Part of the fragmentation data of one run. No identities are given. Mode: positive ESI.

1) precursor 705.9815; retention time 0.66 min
mass, Abundance
646.0226, 80
645.0200, 399
644.0039, 999
642.7782, 77
631.1315, 83
597.9673, 68
520.4991, 74
386.9910, 80
370.8768, 100
135.0033, 65

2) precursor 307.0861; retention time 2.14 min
mass, Abundance
307.0879, 999
252.1774, 73
241.1033, 78
204.0349, 76
203.9057, 100
184.0060, 105
151.0921, 69
123.0818, 81
122.0724, 78
96.0632, 81

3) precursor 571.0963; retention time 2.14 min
mass, Abundance
363.0521, 43
363.0017, 53
319.0829, 54
303.0692, 92
302.0758, 131
301.0728, 999
294.0132, 64
293.0430, 115
293.0135, 220
227.0005, 42

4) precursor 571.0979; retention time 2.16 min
mass, Abundance
302.0751, 224
301.0730, 999
294.0175, 45
293.0146, 183
291.1583, 30

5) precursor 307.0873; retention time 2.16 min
mass, Abundance
289.2772, 448
241.1062, 562
216.1030, 298
204.0448, 999
184.0015, 310
156.0203, 298
125.1321, 379
125.0643, 413
124.0800, 539
123.0832, 402

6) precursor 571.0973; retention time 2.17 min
mass, Abundance
334.0397, 33
303.0687, 35
302.0747, 159
301.0734, 999
293.0111, 129

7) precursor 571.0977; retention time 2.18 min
mass, Abundance
541.0220, 31
409.9854, 40
381.1054, 36
331.0290, 40
311.0160, 48
303.0751, 31
302.0754, 165
301.0724, 999
293.0164, 119
261.0963, 36

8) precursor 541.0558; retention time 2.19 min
mass, Abundance
450.9643, 104
273.0333, 110
272.0380, 96
271.9911, 122
271.0325, 999
271.0042, 104
261.1085, 96
157.0116, 96
156.0133, 258
155.9877, 119

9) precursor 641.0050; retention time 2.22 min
mass, Abundance
602.0339, 999
558.0243, 567
532.6714, 621
517.3886, 648
465.1093, 783
437.9464, 594
352.1894, 729
352.0275, 675
312.0635, 621
269.0989, 810

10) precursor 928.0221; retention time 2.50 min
mass, Abundance
648.9772, 93
644.0121, 167
488.7673, 96
455.5524, 79
427.2445, 85
377.1823, 82
376.9923, 79
358.9843, 147
309.0114, 159
307.0031, 999

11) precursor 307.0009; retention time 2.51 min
mass, Abundance
306.9997, 999
289.2729, 116
271.0068, 79
258.0091, 79
249.0816, 82
236.0674, 85
221.9951, 71
190.0067, 85
159.0805, 71
107.0697, 122

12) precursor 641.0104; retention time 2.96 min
mass, Abundance
622.0351, 999
588.0174, 799
576.9869, 866
560.0087, 866
491.0483, 766
447.0871, 866
386.1040, 833
295.0673, 799
202.9446, 933
198.0145, 766
